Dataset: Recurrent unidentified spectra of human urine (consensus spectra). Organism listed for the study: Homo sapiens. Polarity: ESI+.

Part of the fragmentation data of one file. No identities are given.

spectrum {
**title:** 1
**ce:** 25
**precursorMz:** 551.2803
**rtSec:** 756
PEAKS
    236.1652 | 100
    316.1226 | 3
}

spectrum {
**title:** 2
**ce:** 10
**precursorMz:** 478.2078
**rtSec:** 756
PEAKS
    213.0913 | 100
    478.2073 | 27
    90.0916 | 5
}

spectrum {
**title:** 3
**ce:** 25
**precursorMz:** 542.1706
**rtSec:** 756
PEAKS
    366.1375 | 100
    182.1179 | 25
    542.1708 | 17
}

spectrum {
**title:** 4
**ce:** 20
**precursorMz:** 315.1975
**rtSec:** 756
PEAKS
    315.1961 | 100
    251.8994 | 50
    187.1120 | 38
    269.9104 | 32
    269.1908 | 27
    250.9015 | 16
    232.9287 | 15
    251.0228 | 14
    233.8889 | 12
    228.0195 | 7
}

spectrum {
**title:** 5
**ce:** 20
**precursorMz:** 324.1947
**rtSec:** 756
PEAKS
    181.0975 | 100
    278.0992 | 14
    235.0426 | 10
    301.0591 | 7
    283.0631 | 5
    85.0286 | 5
    163.0758 | 5
    265.1068 | 3
}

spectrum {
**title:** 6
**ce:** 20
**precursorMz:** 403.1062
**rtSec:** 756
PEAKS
    403.1059 | 100
    385.0949 | 90
    247.0268 | 84
    227.1263 | 28
    229.0170 | 9
    178.2264 | 8
    341.1059 | 5
    227.0916 | 4
    195.9986 | 3
    74.9741 | 3
}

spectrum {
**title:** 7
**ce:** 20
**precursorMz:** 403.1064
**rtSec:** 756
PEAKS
    385.0947 | 100
    403.1055 | 86
    247.0269 | 82
    227.1257 | 34
    333.9780 | 14
    229.0166 | 9
    356.9330 | 7
    385.1884 | 7
    76.9841 | 7
    289.2619 | 7
}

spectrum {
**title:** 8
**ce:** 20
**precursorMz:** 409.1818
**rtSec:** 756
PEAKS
    409.1825 | 100
    253.0374 | 61
    235.0259 | 24
    231.0542 | 8
    271.0491 | 7
    197.0785 | 6
    233.0796 | 5
    178.2252 | 4
    233.1156 | 4
    197.0186 | 3
}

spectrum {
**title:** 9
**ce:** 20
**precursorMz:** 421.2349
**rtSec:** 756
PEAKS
    421.2363 | 100
    241.1437 | 14
    245.1163 | 6
    245.0796 | 3
    231.0542 | 2
    71.0854 | 2
    404.1739 | 2
    375.0391 | 2
    263.0410 | 2
    389.1586 | 1
}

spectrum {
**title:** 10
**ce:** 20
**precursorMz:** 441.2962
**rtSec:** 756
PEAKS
    441.2976 | 100
    361.0211 | 9
    333.0269 | 9
    376.9121 | 6
    265.1063 | 6
    362.0206 | 4
    285.1004 | 3
    418.9725 | 2
    231.0543 | 2
    265.0737 | 2
}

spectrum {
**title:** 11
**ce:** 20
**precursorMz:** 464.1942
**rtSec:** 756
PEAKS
    199.0758 | 100
    375.1081 | 44
    90.0917 | 40
    178.2265 | 6
    251.9005 | 4
    288.1249 | 4
    385.9828 | 4
    145.1226 | 3
    77.9311 | 3
    225.0962 | 3
}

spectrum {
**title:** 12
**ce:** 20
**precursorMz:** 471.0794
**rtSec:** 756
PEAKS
    251.0577 | 100
    269.0685 | 60
    296.0555 | 16
    295.1182 | 15
    295.1533 | 8
    295.0481 | 6
    471.0842 | 5
    252.0599 | 5
    233.0700 | 5
    383.2708 | 5
}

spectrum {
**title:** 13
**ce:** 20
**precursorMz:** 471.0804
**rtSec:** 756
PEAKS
    251.0580 | 100
    269.0684 | 61
    296.0560 | 17
    295.1188 | 9
    178.2267 | 9
    295.0478 | 8
    233.0703 | 6
    471.0819 | 5
    293.0476 | 5
    101.1381 | 5
}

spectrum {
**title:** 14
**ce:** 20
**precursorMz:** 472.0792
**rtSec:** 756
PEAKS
    296.0460 | 100
    270.0664 | 88
    252.0558 | 28
    313.1876 | 12
    269.0681 | 7
    142.8678 | 7
    463.0866 | 6
    185.8481 | 6
    403.0747 | 6
    467.8374 | 6
}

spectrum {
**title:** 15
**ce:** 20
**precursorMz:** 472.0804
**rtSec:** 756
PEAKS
    296.0460 | 100
    270.0668 | 61
    252.0556 | 36
    313.1869 | 8
    269.0695 | 8
    177.0545 | 7
    406.9525 | 6
    430.8896 | 6
    472.0823 | 6
    466.9124 | 6
}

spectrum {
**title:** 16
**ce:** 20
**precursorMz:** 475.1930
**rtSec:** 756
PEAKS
    203.1069 | 100
    61.0397 | 12
    317.0686 | 11
    299.0901 | 9
    299.0576 | 9
    179.0487 | 9
    255.0512 | 8
    157.1013 | 8
    175.1121 | 7
    287.1395 | 6
}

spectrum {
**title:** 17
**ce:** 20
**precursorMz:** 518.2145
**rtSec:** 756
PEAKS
    325.1746 | 100
    343.1859 | 41
    299.0623 | 30
    324.1719 | 29
    178.2149 | 15
    342.1823 | 9
    453.6990 | 7
    117.8847 | 7
    447.7188 | 7
    415.0358 | 7
}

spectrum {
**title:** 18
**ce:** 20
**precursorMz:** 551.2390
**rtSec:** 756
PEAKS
    551.2397 | 100
    336.1597 | 64
    507.2499 | 30
    463.2591 | 30
    446.2342 | 12
    269.1180 | 9
    354.1697 | 7
    319.1337 | 6
    251.1080 | 5
    361.1780 | 5
}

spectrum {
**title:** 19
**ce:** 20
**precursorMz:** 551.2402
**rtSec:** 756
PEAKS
    551.2397 | 100
    336.1601 | 68
    463.2597 | 31
    507.2504 | 28
    446.2346 | 12
    269.1181 | 10
    445.2514 | 7
    319.1332 | 6
    354.1719 | 6
    251.1075 | 6
}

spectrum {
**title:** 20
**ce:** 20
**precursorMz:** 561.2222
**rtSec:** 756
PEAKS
    385.1887 | 100
    387.1327 | 22
    389.0761 | 11
    367.1931 | 8
    273.0651 | 5
    285.1849 | 4
    538.4084 | 4
    398.1158 | 4
    189.9090 | 4
    153.9612 | 3
}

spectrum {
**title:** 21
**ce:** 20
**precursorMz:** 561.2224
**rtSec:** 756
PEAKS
    387.1333 | 100
    385.1906 | 12
    349.1849 | 8
    387.1616 | 7
    385.1536 | 6
    347.7853 | 6
    385.2094 | 6
    156.0134 | 5
    227.7872 | 5
    543.2053 | 5
}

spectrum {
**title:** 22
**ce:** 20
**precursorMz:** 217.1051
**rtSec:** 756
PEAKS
    217.1051 | 100
}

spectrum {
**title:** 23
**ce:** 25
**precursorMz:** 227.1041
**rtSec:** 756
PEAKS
    227.1042 | 100
    205.0910 | 59
    183.0779 | 27
    161.0648 | 19
    139.0517 | 5
    207.0541 | 5
    189.0436 | 4
    163.0280 | 3
    174.0726 | 3
    89.0598 | 2
}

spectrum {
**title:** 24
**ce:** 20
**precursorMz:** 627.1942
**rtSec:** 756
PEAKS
    451.1644 | 100
    363.0750 | 28
    178.2270 | 22
    295.0857 | 20
    435.0972 | 12
    453.1093 | 7
    102.0284 | 7
    399.7826 | 7
    68.9877 | 7
    337.0955 | 7
}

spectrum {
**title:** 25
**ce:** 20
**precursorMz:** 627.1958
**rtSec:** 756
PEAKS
    451.1643 | 100
    363.0763 | 18
    295.0856 | 14
    453.1078 | 12
    178.2258 | 9
    435.0961 | 8
    337.0958 | 8
    277.0753 | 8
    451.1309 | 6
    139.8340 | 5
}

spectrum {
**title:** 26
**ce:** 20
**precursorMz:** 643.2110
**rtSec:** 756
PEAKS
    467.1812 | 100
    643.2187 | 8
    178.2289 | 3
}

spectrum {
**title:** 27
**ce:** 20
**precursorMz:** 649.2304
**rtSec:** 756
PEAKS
    473.1976 | 100
    649.2302 | 67
    551.2410 | 27
    393.0660 | 11
    453.1912 | 9
    491.1623 | 9
    473.1580 | 5
    279.1317 | 5
    411.0746 | 4
    257.1503 | 4
}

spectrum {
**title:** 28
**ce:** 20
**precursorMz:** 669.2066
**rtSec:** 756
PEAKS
    403.1269 | 100
    385.1164 | 93
    471.1168 | 33
    445.1375 | 20
    501.1277 | 17
    343.1060 | 11
    441.1065 | 11
    325.0955 | 11
    459.1173 | 10
    404.1304 | 10
}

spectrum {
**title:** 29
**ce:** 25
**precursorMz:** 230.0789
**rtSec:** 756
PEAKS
    230.0791 | 100
    140.0166 | 21
    163.0278 | 15
    159.9881 | 12
    158.9880 | 8
    149.0833 | 8
    202.0862 | 7
    202.0319 | 7
    212.1282 | 5
    127.0324 | 5
}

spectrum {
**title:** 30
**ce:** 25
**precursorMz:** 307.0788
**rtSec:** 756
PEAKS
    199.0211 | 100
    181.0106 | 35
    249.1484 | 12
    266.0605 | 7
    267.0676 | 6
    168.1019 | 6
    307.0810 | 5
    173.9719 | 5
    200.0245 | 5
    107.0852 | 4
}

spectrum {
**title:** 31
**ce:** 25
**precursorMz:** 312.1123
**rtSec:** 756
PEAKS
    231.0541 | 100
    213.0436 | 29
    249.0647 | 19
    312.1118 | 6
    178.2278 | 4
    225.0211 | 4
}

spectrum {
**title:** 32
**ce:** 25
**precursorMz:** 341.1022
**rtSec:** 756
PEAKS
    251.1072 | 100
    269.1178 | 67
    252.0909 | 11
    300.0406 | 9
    91.0577 | 9
    237.0073 | 9
    73.0471 | 9
    287.1292 | 8
    165.0902 | 7
    270.1018 | 6
}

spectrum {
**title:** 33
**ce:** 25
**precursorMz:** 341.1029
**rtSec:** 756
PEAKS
    251.1072 | 100
    269.1178 | 74
    252.0916 | 14
    282.0742 | 14
    287.1290 | 9
    91.0574 | 8
    116.0020 | 7
    165.0914 | 6
    256.8957 | 6
    253.0674 | 5
}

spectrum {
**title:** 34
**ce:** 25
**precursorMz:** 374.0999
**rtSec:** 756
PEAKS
    270.0780 | 100
    203.0354 | 15
    288.0888 | 13
    185.0250 | 7
}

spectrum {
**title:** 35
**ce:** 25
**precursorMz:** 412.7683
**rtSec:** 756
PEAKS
    255.0540 | 100
    236.0981 | 24
    273.0641 | 21
    366.2026 | 17
    237.0438 | 14
    237.1114 | 12
    231.0538 | 11
    114.0661 | 9
    237.0759 | 9
    236.1280 | 8
}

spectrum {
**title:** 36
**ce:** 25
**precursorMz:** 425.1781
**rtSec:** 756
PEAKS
    249.1460 | 100
    425.1783 | 68
    249.1099 | 15
    269.0089 | 6
    197.0782 | 5
    269.0699 | 5
    231.1015 | 4
    231.0535 | 4
    249.0750 | 4
    223.9870 | 3
}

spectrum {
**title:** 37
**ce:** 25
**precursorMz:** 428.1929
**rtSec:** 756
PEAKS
    252.1600 | 100
    428.1924 | 10
    234.1494 | 3
}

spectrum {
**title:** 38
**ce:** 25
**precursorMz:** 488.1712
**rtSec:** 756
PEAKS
    269.1177 | 100
    251.1071 | 66
    444.1808 | 23
    287.1282 | 18
    488.1747 | 16
    313.1075 | 10
    312.1230 | 6
    400.1926 | 6
    291.1021 | 6
    312.1436 | 5
}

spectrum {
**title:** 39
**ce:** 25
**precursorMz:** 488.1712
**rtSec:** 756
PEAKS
    269.1180 | 100
    251.1074 | 98
    488.1713 | 63
    287.1280 | 15
    178.2264 | 15
    444.1811 | 13
    312.1228 | 10
    313.1075 | 10
    184.0646 | 8
    252.0912 | 7
}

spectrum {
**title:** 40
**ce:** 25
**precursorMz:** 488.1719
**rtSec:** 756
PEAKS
    251.1073 | 100
    269.1180 | 89
    488.1721 | 71
    444.1819 | 20
    313.1083 | 9
    287.1285 | 8
    252.0910 | 8
    400.1914 | 7
    184.0652 | 6
    270.0781 | 5
}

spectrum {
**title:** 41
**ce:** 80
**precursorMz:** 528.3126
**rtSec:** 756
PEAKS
    114.0663 | 100
    86.0713 | 4
    178.2280 | 3
}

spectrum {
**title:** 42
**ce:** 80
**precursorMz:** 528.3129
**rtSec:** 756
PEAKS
    114.0663 | 100
}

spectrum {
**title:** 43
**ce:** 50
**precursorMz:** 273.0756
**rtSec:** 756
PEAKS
    213.0435 | 100
    175.0279 | 57
    195.0330 | 50
    131.9982 | 36
    157.0174 | 34
    171.0329 | 30
    56.9650 | 30
    231.0540 | 28
    155.9981 | 19
    153.0225 | 18
}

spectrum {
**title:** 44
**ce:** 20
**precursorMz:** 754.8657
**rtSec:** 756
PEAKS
    300.1555 | 100
    424.2196 | 38
    70.0653 | 25
    454.2300 | 17
    521.2725 | 14
    203.1029 | 10
    551.2834 | 9
    268.1291 | 8
    301.1597 | 8
    367.1976 | 7
}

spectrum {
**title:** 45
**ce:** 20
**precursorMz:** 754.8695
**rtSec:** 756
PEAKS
    300.1556 | 100
    70.0653 | 27
    424.2194 | 23
    301.1588 | 11
    551.2803 | 10
    203.1028 | 9
    521.2732 | 9
    454.2302 | 9
    367.1967 | 7
    357.1774 | 6
}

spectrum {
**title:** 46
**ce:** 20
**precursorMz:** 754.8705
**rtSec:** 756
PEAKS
    300.1552 | 100
    424.2190 | 36
    70.0653 | 28
    301.1592 | 15
    551.2805 | 14
    454.2290 | 12
    521.2723 | 10
    425.2209 | 7
    268.1295 | 7
    367.1974 | 6
}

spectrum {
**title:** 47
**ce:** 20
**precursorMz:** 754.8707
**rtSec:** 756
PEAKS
    300.1554 | 100
    424.2193 | 25
    70.0651 | 22
    521.2710 | 14
    454.2294 | 14
    203.1026 | 11
    367.1980 | 10
    551.2797 | 8
    268.1293 | 7
    59.9956 | 7
}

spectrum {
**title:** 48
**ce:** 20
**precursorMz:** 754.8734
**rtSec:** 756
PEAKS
    300.1554 | 100
    424.2192 | 38
    70.0653 | 30
    454.2295 | 14
    521.2731 | 12
    203.1025 | 11
    551.2812 | 9
    301.1587 | 9
    367.1974 | 6
    254.1498 | 5
}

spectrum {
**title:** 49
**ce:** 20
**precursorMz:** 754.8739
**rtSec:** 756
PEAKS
    300.1555 | 100
    424.2195 | 37
    70.0653 | 21
    454.2309 | 16
    203.1025 | 12
    521.2715 | 10
    178.2249 | 8
    301.1588 | 7
    551.2816 | 6
    503.1493 | 6
}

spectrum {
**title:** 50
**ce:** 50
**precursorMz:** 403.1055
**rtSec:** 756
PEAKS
    247.0264 | 100
    229.0159 | 39
    211.0050 | 34
    156.9946 | 7
    128.9996 | 5
    227.0591 | 5
    90.9475 | 4
    183.0100 | 4
    269.0018 | 3
    287.0117 | 3
}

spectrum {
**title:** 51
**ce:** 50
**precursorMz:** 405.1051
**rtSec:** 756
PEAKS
    174.9901 | 100
    158.9951 | 26
    131.0002 | 22
    156.9795 | 21
    116.9845 | 20
    185.0108 | 14
    231.0163 | 13
    160.9744 | 12
    177.0056 | 10
    189.0058 | 8
}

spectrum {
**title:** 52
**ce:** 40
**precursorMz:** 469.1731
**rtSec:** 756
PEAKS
    469.1729 | 100
    425.1465 | 76
    381.1204 | 57
    249.0424 | 51
    337.0940 | 32
    293.0679 | 24
    293.0471 | 20
    205.0155 | 18
    275.0581 | 11
    293.1359 | 9
}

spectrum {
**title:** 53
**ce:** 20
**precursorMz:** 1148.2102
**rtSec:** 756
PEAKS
    440.2509 | 100
    344.1569 | 25
    273.1197 | 16
    441.2543 | 15
    216.0984 | 12
    286.1770 | 10
    1090.6716 | 7
    289.2167 | 7
    622.4572 | 6
    580.4291 | 6
}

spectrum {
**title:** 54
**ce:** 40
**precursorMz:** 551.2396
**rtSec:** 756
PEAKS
    251.1071 | 100
    269.1177 | 73
    227.0705 | 9
    336.1597 | 8
    252.0915 | 7
    287.1284 | 7
    184.0648 | 7
    319.1334 | 6
    337.1446 | 6
    160.0286 | 5
}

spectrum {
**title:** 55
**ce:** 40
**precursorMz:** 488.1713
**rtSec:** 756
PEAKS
    251.1072 | 100
    269.1179 | 65
    116.0023 | 16
    210.0807 | 16
    184.0648 | 15
    228.0913 | 15
    160.0286 | 14
    252.0913 | 14
    134.0128 | 13
    142.0181 | 10
}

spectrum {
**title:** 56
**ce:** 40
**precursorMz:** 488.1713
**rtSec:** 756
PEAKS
    251.1069 | 100
    269.1181 | 76
    312.1231 | 26
    184.0647 | 24
    210.0806 | 23
    116.0020 | 23
    134.0126 | 14
    228.0911 | 14
    252.0914 | 13
    160.0284 | 12
}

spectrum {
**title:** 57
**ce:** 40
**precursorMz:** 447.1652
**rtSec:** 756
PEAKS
    299.1165 | 100
    271.1217 | 58
    229.1112 | 52
    327.1114 | 26
    283.1218 | 23
    211.1001 | 19
    231.0540 | 17
    247.1216 | 15
    257.1060 | 12
    190.9859 | 10
}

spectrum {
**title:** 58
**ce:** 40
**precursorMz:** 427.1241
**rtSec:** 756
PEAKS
    137.0599 | 100
    251.1251 | 4
    269.0693 | 4
}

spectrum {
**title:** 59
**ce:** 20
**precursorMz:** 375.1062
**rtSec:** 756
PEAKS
    199.0755 | 100
    199.0364 | 7
}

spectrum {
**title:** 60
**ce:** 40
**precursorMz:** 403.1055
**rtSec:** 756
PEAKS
    247.0266 | 100
    251.0730 | 26
    174.9690 | 23
    229.0159 | 22
    287.0111 | 16
    209.0624 | 10
    263.0737 | 9
    211.0053 | 7
    81.0698 | 5
    245.0699 | 5
}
